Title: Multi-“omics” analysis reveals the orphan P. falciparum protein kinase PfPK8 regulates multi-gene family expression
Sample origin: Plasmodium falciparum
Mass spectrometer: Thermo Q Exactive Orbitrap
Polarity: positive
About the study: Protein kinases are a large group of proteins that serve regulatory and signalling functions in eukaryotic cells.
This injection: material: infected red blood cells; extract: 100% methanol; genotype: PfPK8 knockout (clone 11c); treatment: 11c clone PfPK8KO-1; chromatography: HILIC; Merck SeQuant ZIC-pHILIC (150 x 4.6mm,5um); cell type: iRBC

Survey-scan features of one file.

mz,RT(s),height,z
722.159,854,2.1e5,2
862.718,854,1.8e5,2
762.597,854,1.6e5,-
188.128,854,1.6e5,-
780.203,855,1.5e6,1
430.193,855,5.3e5,-
264.099,855,2.5e5,-
356.755,855,2.3e5,-
452.359,855,1.6e5,-
933.746,855,1.6e5,2
787.667,855,1.4e5,-
491.157,855,5.7e5,-
276.119,855,5.2e5,-
219.026,855,4.1e5,-
393.150,855,2.0e5,-
276.196,855,2.0e5,-
475.324,855,1.5e5,-
383.115,857,6.5e5,-
470.144,857,5.5e5,-
802.183,857,3.4e5,-
637.651,857,3.0e5,2
198.117,857,2.4e5,-
232.154,857,1.8e5,-
804.672,857,1.6e5,-
348.757,857,1.6e5,-
252.108,857,5.6e5,-
132.048,857,3.2e5,-
148.040,857,2.9e5,-
412.304,857,2.6e5,-
339.754,857,2.3e5,-
791.192,857,2.2e5,-
210.089,857,1.9e5,-
300.084,857,1.7e5,-
346.047,858,7.9e5,-
114.055,858,4.3e5,-
134.045,858,2.2e5,-
343.153,858,2.0e5,-
263.124,858,2.0e5,-
686.098,858,1.6e5,-
86.060,859,4.5e5,-
518.293,859,3.0e5,-
280.092,859,2.8e5,-
219.134,859,2.6e5,-
227.677,859,2.4e5,-
345.140,859,2.0e5,-
511.075,859,1.9e5,-
229.155,859,1.8e5,-
358.233,859,1.3e5,-
495.101,860,1.0e6,1
120.056,860,4.1e5,-
133.063,860,2.2e5,-
747.571,860,2.0e5,-
132.057,861,8.1e5,-
300.129,861,5.6e5,-
235.173,861,2.0e5,-
196.134,861,1.7e5,-
279.119,862,5.7e5,-
146.165,862,2.5e5,-
563.267,862,2.0e5,-
789.617,862,2.0e5,-
205.082,863,1.0e6,-
227.064,863,2.7e5,-
359.193,863,2.5e5,-
230.139,863,1.9e5,-
331.254,864,1.1e6,-
148.109,865,6.6e5,-
340.303,865,5.7e5,-
258.073,865,4.7e5,-
120.075,865,4.4e5,-
412.796,865,4.3e5,-
198.089,866,8.3e5,-
268.191,866,7.4e5,-
186.016,866,4.2e5,-
125.000,866,3.2e5,-
352.135,866,2.7e5,-
462.349,866,2.4e5,-
290.116,866,2.1e5,-
149.058,867,1.2e6,-
235.689,867,4.4e5,-
228.099,867,3.3e5,-
300.204,867,3.3e5,-
317.096,867,3.2e5,-
359.148,867,2.9e5,-
356.756,867,2.3e5,-
180.100,867,2.2e5,-
317.082,868,2.0e5,-
673.144,868,1.6e5,-
148.041,869,1.3e6,-
432.220,869,9.1e5,1
131.034,869,3.4e5,-
447.026,869,2.3e5,-
573.251,869,2.3e5,-
400.218,869,1.8e5,-
148.084,870,5.0e5,-
403.193,870,5.0e5,-
213.026,870,2.7e5,-
480.114,870,1.7e5,-
90.055,871,7.9e5,-
328.111,871,4.3e5,-
219.098,871,4.0e5,-
343.306,871,2.6e5,-
763.228,871,2.6e5,-
201.087,871,1.7e5,-
133.085,871,1.6e5,-
130.087,871,1.5e5,-
249.081,871,1.5e5,-
130.063,871,1.5e5,-
287.064,872,1.9e5,-
497.207,872,1.5e5,-
173.056,872,1.4e5,-
271.090,873,8.3e5,-
686.346,873,3.3e5,1
331.756,874,4.4e5,-
332.561,874,3.3e5,-
194.118,874,2.9e5,-
224.128,874,2.5e5,-
353.108,874,2.0e5,-
337.136,874,2.0e5,-
245.149,874,1.9e5,-
258.181,874,1.7e5,-
215.128,874,1.5e5,-
213.160,874,1.3e5,-
190.082,875,7.1e5,-
326.182,875,6.7e5,-
347.192,875,6.6e5,1
455.117,875,3.2e5,-
163.060,875,2.8e5,-
112.050,875,2.8e5,-
599.401,875,2.4e5,-
310.114,875,2.2e5,-
560.078,875,2.2e5,-
133.073,875,2.2e5,-
302.565,875,2.1e5,-
130.967,875,2.0e5,-
339.754,875,1.8e5,-
167.034,875,1.5e5,-
195.122,875,1.4e5,-
156.088,875,5.0e5,-
166.050,875,4.1e5,-
163.595,875,2.4e5,-
330.046,875,2.2e5,-
405.209,875,1.8e5,-
232.154,875,1.6e5,-
342.133,877,5.4e5,-
545.293,877,3.6e5,-
746.569,877,2.9e5,-
132.081,877,2.2e5,-
246.133,877,1.8e5,-
156.054,877,1.5e5,-
198.078,877,1.5e5,-
130.159,877,1.5e5,-
762.597,877,1.4e5,-
719.541,877,1.4e5,-
422.106,877,1.4e5,-
334.186,877,1.3e5,-
212.074,877,1.3e5,-
270.316,877,1.2e5,-
138.055,877,1.2e5,-
308.065,877,9.4e5,-
271.104,877,4.8e5,-
320.074,877,4.2e5,-
485.333,877,2.7e5,-
393.289,877,1.6e5,-
526.874,877,1.3e5,-
270.118,878,1.5e6,1
498.256,878,8.6e5,-
383.116,878,5.7e5,-
219.027,878,3.7e5,-
485.199,878,3.4e5,-
340.315,878,2.4e5,-
489.115,878,2.3e5,-
755.140,878,2.2e5,-
284.128,878,2.2e5,-
347.249,878,1.7e5,-
441.159,878,1.6e5,-
274.103,879,1.3e6,1
195.080,879,1.1e6,-
419.177,879,6.7e5,1
145.049,879,5.2e5,-
350.149,879,2.9e5,-
262.068,879,2.2e5,-
101.071,879,1.6e5,-
630.070,879,1.6e5,-
284.222,879,1.5e5,-
110.071,880,1.5e6,-
430.229,880,1.2e6,1
157.074,880,6.4e5,-
195.003,880,5.1e5,-
474.220,880,4.9e5,-
129.066,880,4.1e5,-
285.119,880,2.4e5,-
111.044,880,2.4e5,-
321.166,880,2.1e5,-
499.258,881,3.1e5,-
491.128,881,2.4e5,-
339.092,881,2.1e5,-
156.061,882,6.3e5,-
267.082,882,3.8e5,-
314.108,882,3.8e5,-
222.029,882,3.5e5,-
156.042,882,1.7e5,-
184.134,883,1.0e6,-
98.984,883,8.6e5,-
277.230,883,8.2e5,-
741.126,883,8.2e5,-
378.069,883,6.9e5,-
116.034,884,1.4e6,-
356.087,884,8.1e5,-
458.080,884,6.5e5,-
491.158,884,4.2e5,-
339.109,885,1.2e6,-
88.039,885,9.4e5,-
974.218,885,6.4e5,-
166.062,885,3.9e5,-
98.983,886,1.4e6,-
339.143,886,1.3e6,-
791.155,886,1.1e6,-
613.295,886,6.7e5,-
469.339,886,5.0e5,-
86.096,887,1.0e6,-
395.161,887,8.5e5,-
611.103,888,7.9e5,-
367.214,888,3.8e5,-
428.036,889,1.5e6,-
427.106,889,7.0e5,-
733.271,890,1.2e6,-
206.055,890,1.2e6,-
641.738,891,8.9e5,-
104.107,891,8.0e5,-
413.790,891,3.8e5,-
436.745,891,3.5e5,-
86.096,892,1.2e6,-
342.070,892,3.3e5,-
874.239,892,3.3e5,-
389.121,893,1.3e6,-
691.175,893,1.2e6,-
483.150,893,9.3e5,-
148.589,893,7.0e5,-
299.221,893,3.8e5,-
91.784,893,3.5e5,-
130.038,894,6.7e5,-
367.188,896,1.5e6,-
184.012,896,1.4e6,-
296.172,896,6.4e5,-
446.119,897,1.0e6,-
412.799,897,5.9e5,-
352.124,897,5.6e5,-
247.166,897,4.7e5,-
471.112,897,2.5e5,-
446.149,897,2.2e5,-
286.151,897,2.0e5,-
304.162,898,9.4e5,-
222.029,898,3.9e5,-
223.096,899,3.5e5,-
147.031,900,8.0e5,-
409.122,900,5.3e5,-
177.100,900,4.9e5,-
244.154,900,1.8e5,-
102.055,900,1.8e5,-
171.076,900,1.4e5,-
101.071,901,1.4e6,-
169.058,901,4.6e5,-
340.313,901,3.1e5,-
293.145,902,1.5e6,-
519.113,902,1.3e6,-
614.138,902,9.3e5,-
356.255,902,5.2e5,-
348.257,902,4.2e5,-
331.254,903,1.3e6,-
184.042,903,6.2e5,-
228.179,903,5.4e5,-
518.130,903,4.9e5,-
358.164,903,3.5e5,-
587.279,903,2.7e5,-
147.096,904,1.2e6,-
276.119,904,4.6e5,-
452.359,904,1.3e5,-
130.040,905,1.0e6,-
341.764,905,9.1e5,-
130.066,905,3.5e5,-
766.112,905,3.4e5,1
323.145,905,3.3e5,-
453.055,905,2.5e5,-
334.260,905,1.5e5,-
377.167,906,1.5e6,1
444.174,906,7.3e5,-
629.326,906,2.0e5,-
495.123,907,2.8e5,-
235.689,907,2.6e5,-
279.003,907,2.3e5,-
471.375,907,5.8e5,-
386.113,907,4.4e5,-
815.698,907,2.7e5,-
599.401,907,2.6e5,-
123.055,907,2.4e5,-
157.074,907,2.2e5,-
112.050,908,1.2e6,-
308.064,908,8.0e5,-
213.099,908,6.3e5,-
661.163,908,5.3e5,-
412.796,908,4.9e5,-
357.283,908,4.3e5,-
532.120,908,4.3e5,-
250.188,908,3.5e5,-
349.265,908,3.1e5,-
261.155,908,3.1e5,-
566.138,908,2.9e5,-
258.145,908,1.4e5,-
296.030,909,1.3e6,-
363.151,909,1.1e6,-
579.145,909,5.5e5,-
87.055,909,5.1e5,-
461.188,909,3.9e5,-
323.120,909,3.9e5,-
339.252,909,3.8e5,-
122.096,909,3.1e5,-
779.118,909,2.8e5,-
421.156,909,2.6e5,-
234.105,909,2.0e5,-
442.185,910,7.2e5,-
360.060,910,6.0e5,-
331.756,910,4.0e5,-
813.682,910,3.2e5,-
411.056,910,3.1e5,-
124.087,910,3.0e5,-
123.088,910,2.2e5,-
169.086,910,2.2e5,-
97.028,910,1.4e5,-
116.034,911,7.3e5,-
719.205,911,5.5e5,-
258.110,911,5.2e5,-
264.040,911,4.1e5,-
137.046,911,3.3e5,-
837.159,911,3.0e5,-
231.003,911,2.7e5,-
789.617,911,1.9e5,-
265.114,912,1.0e6,-
481.108,912,9.2e5,-
133.050,912,5.3e5,-
299.712,912,3.4e5,-
156.061,912,3.1e5,-
224.128,912,3.0e5,-
407.141,912,2.4e5,-
147.113,912,2.3e5,-
732.272,912,2.3e5,-
340.717,912,2.1e5,-
364.155,912,1.7e5,-
527.071,912,1.7e5,-
359.156,913,6.5e5,-
315.095,913,3.2e5,-
134.058,913,3.1e5,-
231.170,913,3.1e5,-
253.080,913,2.6e5,-
399.144,913,2.5e5,-
246.181,913,2.5e5,-
674.231,913,1.6e5,-
511.096,914,8.4e5,-
205.082,914,6.7e5,-
110.071,914,5.2e5,-
231.059,914,4.9e5,-
616.176,914,4.7e5,1
184.046,914,4.2e5,-
760.584,914,2.9e5,-
412.304,914,1.7e5,-
313.249,914,1.6e5,-
349.767,914,1.6e5,-
156.094,914,1.4e5,-
580.147,914,1.4e5,-
340.303,915,4.6e5,2
156.090,915,3.5e5,-
100.112,915,2.9e5,-
130.086,915,2.6e5,-
171.017,915,2.5e5,-
592.212,915,2.0e5,-
157.080,916,1.5e6,1
87.044,916,1.2e6,-
136.589,916,5.9e5,-
177.127,916,4.7e5,-
316.162,916,4.2e5,-
262.103,916,3.8e5,-
697.541,916,2.3e5,-
236.124,916,2.3e5,-
363.080,916,2.2e5,-
788.614,916,2.1e5,-
246.145,916,2.1e5,-
204.134,916,2.0e5,-
133.086,916,1.9e5,-
523.155,916,1.7e5,-
386.166,916,1.7e5,-
453.411,916,1.7e5,-
227.139,916,1.5e5,-
428.234,916,1.5e5,-
454.849,916,1.4e5,-
378.212,916,1.4e5,-
226.154,916,1.3e5,-
119.089,916,1.3e5,-
155.043,917,9.7e5,-
668.264,917,2.1e5,-
718.538,917,2.0e5,-
161.081,917,1.3e5,-
